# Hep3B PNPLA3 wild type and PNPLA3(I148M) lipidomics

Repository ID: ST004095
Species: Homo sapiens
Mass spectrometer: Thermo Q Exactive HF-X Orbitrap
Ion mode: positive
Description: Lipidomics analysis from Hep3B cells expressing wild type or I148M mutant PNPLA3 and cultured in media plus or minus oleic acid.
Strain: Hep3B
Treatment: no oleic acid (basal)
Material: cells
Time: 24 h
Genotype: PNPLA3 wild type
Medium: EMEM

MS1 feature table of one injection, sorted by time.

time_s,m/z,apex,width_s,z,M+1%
963,902.817,9.1e5,6,-,-
963,876.801,7.9e5,6,-,-
964,851.676,1.1e6,19,-,-
965,1356.910,3.3e6,6,1,82
965,838.630,1.3e6,27,1,54
965,792.637,1.2e6,22,1,19
965,672.569,7.5e5,6,1,41
965,634.613,7.0e6,6,1,44
965,616.603,5.3e6,6,1,45
965,1339.883,5.2e6,7,1,78
965,593.598,4.0e6,12,1,43
965,1361.864,1.8e6,7,1,77
965,678.650,1.8e6,6,1,36
965,787.737,6.6e5,19,1,41
965,894.686,5.6e5,18,-,-
967,832.664,4.4e6,5,1,53
967,794.606,7.1e5,5,1,55
967,648.628,6.9e5,5,1,31
968,1152.798,3.3e6,5,1,64
968,892.679,2.4e6,19,1,59
968,792.672,2.0e6,6,-,-
968,793.675,1.6e6,6,1,31
968,846.595,9.0e5,6,1,61
968,630.618,8.5e5,6,1,57
968,716.623,5.6e5,6,-,-
969,695.558,8.1e5,5,1,53
970,690.603,9.5e5,5,1,62
970,1162.818,9.0e5,5,1,76
972,669.543,9.9e5,4,1,48
972,664.587,6.1e5,5,-,-
973,811.659,6.8e5,7,-,-
976,684.612,1.3e6,156,-,-
976,766.655,1.2e6,13,1,64
976,771.610,7.7e5,12,-,-
976,794.641,5.3e5,27,1,57
977,981.279,6.9e6,5,1,87
977,630.579,2.9e6,8,1,49
977,608.598,2.7e6,9,1,49
977,590.587,2.5e6,9,1,50
977,896.637,1.4e6,19,1,70
977,740.639,1.2e6,11,1,50
977,682.611,1.1e6,4,-,-
977,745.600,8.2e5,11,-,-
977,660.629,7.8e5,6,1,46
977,642.619,7.4e5,7,1,53
977,652.634,7.0e5,8,1,46
978,980.278,6.5e6,7,-,-
978,1009.288,8.9e5,5,1,59
978,1007.289,7.9e5,6,1,101
978,902.817,5.2e5,4,1,76
979,800.616,1.5e6,8,1,52
979,990.744,8.1e5,8,-,-
979,922.654,5.3e5,16,-,-
981,572.576,7.1e5,7,1,44
981,716.619,6.2e5,6,-,-
982,939.848,3.8e6,7,1,62
982,866.663,1.2e6,19,1,72
982,787.603,6.0e5,28,-,-
982,806.943,5.4e5,12,-,-
982,820.510,5.2e5,12,-,-
983,846.622,2.6e6,18,-,-
983,868.678,1.2e6,23,1,61
983,1177.831,8.3e5,4,1,48
983,852.643,8.0e5,8,1,50
983,813.774,8.0e5,19,1,62
983,956.875,6.8e5,7,1,68
984,1268.096,2.4e6,11,-,-
984,1270.104,9.3e5,11,1,31
985,1158.785,3.9e6,6,1,64
985,367.321,2.1e6,7,1,28
985,1294.111,1.4e6,5,1,92
985,1118.792,1.3e6,6,1,80
986,666.603,6.1e6,7,1,65
986,1153.830,5.7e6,6,1,69
986,671.558,5.6e6,5,1,51
986,687.533,1.8e6,5,-,-
986,632.634,1.5e6,6,1,40
986,832.622,1.4e6,6,1,52
986,631.565,9.8e5,6,1,61
986,919.880,7.4e5,8,1,62
987,1269.100,1.8e6,11,-,-
987,847.625,1.3e6,17,-,-
987,670.606,5.5e5,5,1,62
988,648.628,1.6e6,5,1,49
989,827.700,5.8e6,15,1,58
989,635.501,5.7e6,5,1,37
989,780.671,3.0e6,5,1,57
989,630.618,1.3e6,5,1,49
989,1232.039,1.0e6,4,1,88
989,597.545,5.2e5,4,-,-
989,313.274,7.0e6,5,1,20
989,656.595,2.8e6,7,-,-
989,1211.110,2.1e6,4,1,86
989,820.662,2.0e6,8,1,47
989,1237.126,1.3e6,5,1,81
989,618.617,1.2e6,6,1,57
989,1253.133,9.6e5,5,1,85
989,678.651,7.1e5,7,-,-
989,876.801,6.5e5,4,1,48
989,703.654,6.2e5,189,-,-
989,902.817,5.7e5,4,1,75
990,1242.081,5.5e6,6,1,87
990,339.289,3.9e6,6,1,24
990,605.550,3.7e6,6,1,45
990,661.517,3.5e6,6,1,37
990,790.686,2.8e6,15,1,25
990,830.707,2.4e6,6,1,55
990,965.864,8.6e5,6,1,68
990,688.520,8.2e5,191,-,-
990,1293.878,5.8e5,5,1,58
990,1258.057,5.4e5,4,1,81
994,826.631,1.2e6,7,1,55
994,708.609,1.0e6,185,-,-
997,758.606,1.2e6,8,1,46
997,602.584,6.1e5,5,1,41
997,580.603,3.1e6,5,1,43
998,850.630,1.5e6,6,1,56
999,686.585,3.6e6,6,1,43
999,1318.233,3.5e6,5,1,98
999,1296.249,8.6e5,5,1,87
999,684.651,8.3e5,5,1,45
999,654.612,8.1e5,6,1,65
999,706.681,7.7e5,6,-,-
999,676.671,6.7e5,6,1,70
999,649.656,5.6e5,6,-,-
1000,974.750,3.3e6,5,1,58
1000,612.608,1.8e6,5,1,45
1000,264.268,7.6e5,5,-,-
1000,830.662,6.3e5,31,-,-
1000,654.640,5.8e5,7,1,43
1000,707.702,5.3e5,5,-,-
1003,808.621,2.6e6,6,1,48
1003,838.631,1.7e6,6,1,60
1003,1026.947,7.6e5,6,-,-
1003,986.913,5.6e5,4,-,-
1003,826.668,5.4e5,38,-,-
1004,947.911,3.6e6,7,1,63
1004,1011.917,2.7e6,6,1,73
1004,850.669,2.0e6,25,-,-
1004,989.862,1.8e6,6,1,84
1004,829.698,1.3e6,6,-,-
1004,1025.935,6.2e5,6,-,-
1004,898.652,5.4e5,16,1,50
1005,810.683,7.9e5,5,1,61
1007,823.667,2.0e6,17,1,50
1008,628.600,2.0e6,6,1,43
1008,838.712,1.7e6,5,1,51
1008,820.704,5.1e5,5,1,62
1009,650.657,1.4e6,5,1,38
1010,666.652,4.7e6,6,1,44
1010,660.569,1.7e6,6,1,45
1010,1266.202,1.1e6,5,1,99
1010,586.593,9.0e5,5,1,45
1010,634.614,6.7e5,5,1,45
1011,697.662,5.8e5,7,1,66
1012,674.645,8.7e5,5,1,51
1012,696.626,7.3e5,6,1,42
1012,656.634,7.0e5,5,1,55
1012,714.689,6.7e5,7,1,56
1012,1076.789,5.3e5,10,-,-
1014,1054.297,3.2e6,6,1,103
1017,636.629,1.5e6,6,-,-
1017,828.647,1.3e6,8,1,57
1017,725.609,6.7e5,43,-,-
1017,893.683,5.1e5,14,-,-
1017,800.650,5.4e5,25,-,-
1019,768.672,6.9e5,8,1,56
1019,773.622,5.1e5,7,1,70
1020,892.681,7.5e5,20,-,-
1020,751.564,6.1e5,8,1,56
1021,876.646,4.5e6,6,1,54
1021,856.735,5.8e5,5,1,54
1022,1482.300,6.5e5,4,1,88
1022,614.623,6.5e5,5,-,-
1022,1624.387,6.2e5,4,1,98
1023,1461.321,6.9e5,3,-,-
1023,986.882,5.9e5,29,-,-
1024,1318.233,3.8e6,4,1,95
1024,612.608,2.0e6,4,1,57
1024,654.638,1.5e6,6,1,44
1024,1296.250,1.2e6,4,1,89
1024,707.704,6.1e5,5,1,55
1024,780.626,5.5e5,6,1,48
1025,686.585,3.2e6,6,1,43
1025,706.681,9.3e5,6,-,-
1025,262.253,7.4e5,4,-,-
1025,383.331,7.3e5,5,-,-
1025,744.697,5.7e5,50,-,-
1025,749.619,5.5e5,15,1,38
1026,804.642,5.5e5,8,-,-
1026,876.686,9.9e5,20,1,58
1027,729.660,2.8e6,187,-,-
1031,745.657,6.3e6,153,-,-
1031,644.634,1.2e6,5,1,65
1031,727.563,9.7e5,14,1,54
1032,662.644,1.6e6,5,1,59
1032,624.629,1.1e6,6,1,45
1032,646.610,5.1e5,5,-,-
1035,874.624,1.1e6,5,1,41
1036,650.642,8.4e5,5,1,53
